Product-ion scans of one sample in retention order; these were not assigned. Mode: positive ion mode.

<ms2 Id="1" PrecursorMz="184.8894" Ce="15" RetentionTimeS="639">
<mass>130.065 142.161 144.081 158.095 165.003 173.108</mass>
<RelativeIntensity>0.64 0.94 0.73 0.45 0.42 1.00</RelativeIntensity>
</ms2>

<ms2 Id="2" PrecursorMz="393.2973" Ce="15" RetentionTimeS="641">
<mass>119.067 131.059 161.833 183.893 192.787 215.048 265.906 271.848 292.783 297.043 305.671 307.240 324.360 334.372 356.755 377.765 381.157 393.298</mass>
<RelativeIntensity>0.04 0.04 0.04 0.04 0.06 0.04 0.04 0.04 0.08 0.11 0.04 0.04 0.05 0.04 0.05 0.07 0.04 1.00</RelativeIntensity>
</ms2>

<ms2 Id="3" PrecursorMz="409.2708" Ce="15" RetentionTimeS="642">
<mass>121.064 149.056 156.206 191.955 255.097 274.923 278.923 301.143 301.778 306.974 313.050 344.984 371.163 372.186 374.134 374.711 389.256 393.160</mass>
<RelativeIntensity>0.38 0.43 1.00 0.34 0.38 0.45 0.34 0.97 0.79 0.85 0.38 0.30 0.43 0.43 0.30 0.30 0.34 0.45</RelativeIntensity>
</ms2>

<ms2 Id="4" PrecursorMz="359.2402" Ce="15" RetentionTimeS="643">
<mass>170.941 186.913 224.247 232.811 242.282 268.298 275.122 318.912 321.223 326.843 336.217 343.898 344.230 359.238</mass>
<RelativeIntensity>0.04 0.02 0.02 0.02 0.04 0.04 0.04 0.03 0.04 0.02 0.04 0.04 0.03 1.00</RelativeIntensity>
</ms2>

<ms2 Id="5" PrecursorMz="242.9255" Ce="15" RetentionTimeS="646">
<mass>105.046 118.049 123.089 128.061 129.068 146.083 170.028 172.112 180.079 186.105 188.082 196.960 201.140 202.078 206.105 230.092 230.135 231.123</mass>
<RelativeIntensity>0.49 0.39 0.37 0.39 0.83 0.51 0.71 0.59 0.76 0.88 0.73 1.00 0.59 0.54 0.46 0.59 0.37 0.78</RelativeIntensity>
</ms2>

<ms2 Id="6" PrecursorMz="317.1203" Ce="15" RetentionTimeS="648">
<mass>169.144 175.091 184.892 205.052 218.155 218.190 257.128 271.109 279.140 279.160 283.315 303.151 317.116 317.123</mass>
<RelativeIntensity>1.00 0.23 0.22 0.28 0.47 0.25 0.32 0.27 0.28 0.37 0.19 0.57 0.85 0.68</RelativeIntensity>
</ms2>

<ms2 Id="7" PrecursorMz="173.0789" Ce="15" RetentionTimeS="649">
<mass>103.972 108.909 121.070 122.141 130.916 131.075 132.058 133.075 137.066 143.060 144.913 146.098 151.137 158.093 160.084 166.795 166.997 169.134</mass>
<RelativeIntensity>0.38 0.47 0.37 0.36 0.44 0.47 0.32 1.00 0.36 0.45 0.65 0.46 0.44 0.53 0.37 0.37 0.45 0.32</RelativeIntensity>
</ms2>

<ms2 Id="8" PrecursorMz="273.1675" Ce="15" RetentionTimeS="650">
<mass>120.080 121.904 136.981 142.124 150.103 162.114 171.121 173.091 188.120 211.211 215.109 216.148 232.136 240.090 249.133 267.258 269.238 273.167</mass>
<RelativeIntensity>0.12 0.07 0.07 0.08 0.10 0.07 0.15 0.12 0.09 0.09 0.07 0.08 0.11 0.08 0.07 0.12 0.15 1.00</RelativeIntensity>
</ms2>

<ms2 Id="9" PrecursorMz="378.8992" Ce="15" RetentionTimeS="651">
<mass>144.995 161.017 166.160 195.006 201.866 218.863 230.804 237.164 242.014 265.150 271.035 293.287 296.128 334.244 336.148 339.156 347.849</mass>
<RelativeIntensity>0.38 0.73 0.57 0.43 0.58 0.65 0.70 0.38 0.43 0.48 0.62 0.50 0.48 1.00 0.48 0.38 0.60</RelativeIntensity>
</ms2>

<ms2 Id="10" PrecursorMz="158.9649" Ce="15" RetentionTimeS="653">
<mass>100.900 100.987 115.055 115.866 116.132 121.129 121.839 127.164 128.842 143.077 145.039 145.144 146.020 146.084 146.982 147.079 150.023 157.141</mass>
<RelativeIntensity>0.37 0.44 0.88 0.49 0.35 0.42 0.53 0.65 0.58 0.37 0.41 0.53 0.51 0.47 1.00 0.74 0.40 0.47</RelativeIntensity>
</ms2>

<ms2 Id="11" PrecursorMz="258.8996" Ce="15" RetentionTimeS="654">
<mass>113.858 124.097 133.093 134.096 135.092 147.092 151.083 174.103 179.118 200.043 200.141 202.124 210.966 212.118</mass>
<RelativeIntensity>0.33 0.40 0.36 0.45 0.36 0.50 1.00 0.81 0.55 0.52 0.36 0.98 0.45 0.71</RelativeIntensity>
</ms2>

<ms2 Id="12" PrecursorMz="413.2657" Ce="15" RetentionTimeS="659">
<mass>112.961 122.061 124.111 124.923 126.974 150.933 152.099 184.991 193.142 301.139 326.971 343.148 345.210 350.770 371.239 376.249 390.283 400.467</mass>
<RelativeIntensity>0.61 0.44 0.89 0.67 0.39 0.58 0.50 0.52 0.83 1.00 0.64 0.44 0.44 0.44 0.53 0.56 0.72 1.00</RelativeIntensity>
</ms2>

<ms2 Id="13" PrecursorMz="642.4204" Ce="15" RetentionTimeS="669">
<mass>109.904 116.977 135.031 188.977 233.017 234.894 236.987 300.357 445.834 454.299 455.420 482.026 493.730 501.126 507.849 512.248 563.775 642.420</mass>
<RelativeIntensity>0.03 0.04 0.03 0.05 0.03 0.04 0.04 0.05 0.06 0.04 0.03 0.05 0.03 0.04 0.04 0.04 0.04 1.00</RelativeIntensity>
</ms2>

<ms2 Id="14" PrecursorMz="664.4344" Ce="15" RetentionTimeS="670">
<mass>174.942 191.895 243.154 248.944 258.738 273.737 299.689 311.080 331.152 347.152 460.897 481.977 551.333 552.335 624.059 638.213 664.432 664.444</mass>
<RelativeIntensity>0.32 0.22 0.32 0.22 0.32 0.24 0.22 0.22 0.32 0.24 0.23 0.25 0.29 0.22 0.30 0.22 1.00 0.27</RelativeIntensity>
</ms2>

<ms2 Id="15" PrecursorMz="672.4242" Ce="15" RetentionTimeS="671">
<mass>112.896 135.005 218.860 242.926 258.221 316.782 400.293 421.916 423.124 489.110 513.358 516.969 527.377 554.514 638.080 655.337 656.084 658.261</mass>
<RelativeIntensity>0.84 0.90 0.69 0.51 0.59 0.51 0.88 0.61 0.45 0.49 0.51 0.41 0.63 0.47 0.76 0.51 1.00 0.78</RelativeIntensity>
</ms2>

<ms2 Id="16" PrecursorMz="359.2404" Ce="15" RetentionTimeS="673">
<mass>119.086 164.108 183.932 188.021 190.048 192.924 195.899 202.091 209.812 221.122 224.980 248.098 260.167 269.073 320.740 324.022 324.296 359.241</mass>
<RelativeIntensity>0.08 0.04 0.04 0.04 0.03 0.03 0.05 0.03 0.04 0.07 0.04 0.04 0.04 0.04 0.06 0.05 0.04 1.00</RelativeIntensity>
</ms2>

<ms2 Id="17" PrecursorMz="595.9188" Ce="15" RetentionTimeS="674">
<mass>122.922 158.964 190.913 192.035 216.171 233.058 245.893 311.293 312.300 329.978 337.163 398.805 452.955 458.438 474.173 491.667 518.118 580.250</mass>
<RelativeIntensity>0.75 0.53 0.76 0.53 0.47 0.76 0.53 1.00 0.62 0.62 0.51 0.44 0.44 0.58 0.60 0.65 0.62 0.44</RelativeIntensity>
</ms2>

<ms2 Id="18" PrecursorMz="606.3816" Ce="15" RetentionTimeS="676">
<mass>114.894 140.070 193.083 200.868 213.012 232.813 267.001 268.850 275.155 310.815 320.875 336.833 355.060 355.070 356.812 435.305 458.885 521.323</mass>
<RelativeIntensity>0.40 0.28 0.25 0.31 0.39 0.48 0.35 0.32 0.36 0.32 0.23 0.92 0.34 1.00 0.27 0.49 0.24 0.24</RelativeIntensity>
</ms2>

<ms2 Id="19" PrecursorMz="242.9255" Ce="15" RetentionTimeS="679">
<mass>104.047 121.063 124.087 125.086 131.059 146.100 158.069 172.109 175.089 184.089 185.106 186.077 186.102 186.840 187.120 201.137</mass>
<RelativeIntensity>0.36 0.29 0.40 0.43 0.45 0.40 0.45 0.34 0.64 0.88 0.29 0.33 0.55 0.81 0.45 1.00</RelativeIntensity>
</ms2>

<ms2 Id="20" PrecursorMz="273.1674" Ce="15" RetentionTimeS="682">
<mass>134.095 148.075 179.077 194.070 214.131 215.084 220.073 230.140 231.141 231.176 273.167</mass>
<RelativeIntensity>0.26 0.24 0.31 0.30 0.28 0.80 0.26 0.64 0.85 0.54 1.00</RelativeIntensity>
</ms2>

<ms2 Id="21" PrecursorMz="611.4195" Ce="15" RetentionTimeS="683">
<mass>122.924 135.003 200.868 239.024 267.001 268.005 268.969 281.053 281.759 326.968 341.108 342.016 355.068 356.069 357.072 543.469 582.327 611.420</mass>
<RelativeIntensity>0.11 0.05 0.03 0.03 0.03 0.06 0.03 0.03 0.04 0.02 0.03 0.04 0.14 0.04 0.08 0.03 0.07 1.00</RelativeIntensity>
</ms2>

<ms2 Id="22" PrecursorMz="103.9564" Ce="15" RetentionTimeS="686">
<mass>101.074 101.921</mass>
<RelativeIntensity>1.00 0.91</RelativeIntensity>
</ms2>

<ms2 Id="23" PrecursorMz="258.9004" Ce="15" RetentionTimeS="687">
<mass>105.070 107.072 120.080 130.070 136.077 147.095 149.090 161.087 172.111 173.075 184.100 187.078 187.123 201.111 201.183 215.131 235.863 245.111</mass>
<RelativeIntensity>0.33 0.38 0.45 0.33 0.48 0.50 0.24 0.27 1.00 0.36 0.26 0.57 0.28 0.28 0.43 0.28 0.71 0.26</RelativeIntensity>
</ms2>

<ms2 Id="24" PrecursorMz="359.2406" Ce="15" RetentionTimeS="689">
<mass>127.079 131.823 132.010 188.061 189.853 202.134 207.769 238.919 267.272 285.967 288.294 291.162 314.830 321.717 334.324 343.044 356.174 359.243</mass>
<RelativeIntensity>0.05 0.04 0.05 0.05 0.08 0.04 0.04 0.05 0.06 0.05 0.04 0.04 0.04 0.06 0.04 0.06 0.09 1.00</RelativeIntensity>
</ms2>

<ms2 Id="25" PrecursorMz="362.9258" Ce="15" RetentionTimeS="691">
<mass>119.085 162.099 190.179 226.956 235.077 296.070 325.147 328.846 344.266</mass>
<RelativeIntensity>0.79 0.47 0.76 0.97 0.56 0.88 0.59 0.88 1.00</RelativeIntensity>
</ms2>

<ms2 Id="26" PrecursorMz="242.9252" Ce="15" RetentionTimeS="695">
<mass>105.033 119.060 121.077 124.074 135.064 136.088 145.073 158.096 160.086 160.117 185.060 185.088 190.105 200.070 200.150 203.126 210.144 214.136</mass>
<RelativeIntensity>0.25 0.26 0.28 0.48 0.26 0.33 0.44 0.43 0.44 0.48 0.59 1.00 0.28 0.43 0.30 0.82 0.34 0.43</RelativeIntensity>
</ms2>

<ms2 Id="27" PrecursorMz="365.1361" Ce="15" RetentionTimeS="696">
<mass>182.893 185.135 186.911 199.131 219.133 232.811 307.152 308.196 309.173 361.985 365.132</mass>
<RelativeIntensity>0.53 1.00 0.29 0.37 0.35 0.29 0.27 0.49 0.45 0.27 0.29</RelativeIntensity>
</ms2>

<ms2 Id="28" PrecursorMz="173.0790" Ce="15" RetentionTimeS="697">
<mass>106.066 107.072 108.069 111.944 112.133 119.893 121.064 125.937 127.052 130.108 133.090 156.086 158.094 158.099 161.920 162.034 162.858 170.940</mass>
<RelativeIntensity>0.59 0.25 1.00 0.32 0.43 0.20 0.20 0.29 0.22 0.20 0.23 0.51 0.22 0.21 0.27 0.28 0.22 0.32</RelativeIntensity>
</ms2>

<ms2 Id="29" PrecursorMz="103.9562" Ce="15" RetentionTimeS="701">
<mass>100.081 100.120 100.412</mass>
<RelativeIntensity>0.38 0.78 1.00</RelativeIntensity>
</ms2>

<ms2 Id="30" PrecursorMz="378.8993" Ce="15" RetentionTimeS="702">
<mass>144.908 149.133 160.111 184.888 197.107 210.090 210.185 280.201 286.936 287.300 307.190 331.130 338.376</mass>
<RelativeIntensity>0.33 0.47 0.51 0.44 0.58 0.73 0.69 0.36 0.40 0.67 0.38 0.36 1.00</RelativeIntensity>
</ms2>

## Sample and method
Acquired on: Waters SYNAPT G2-S
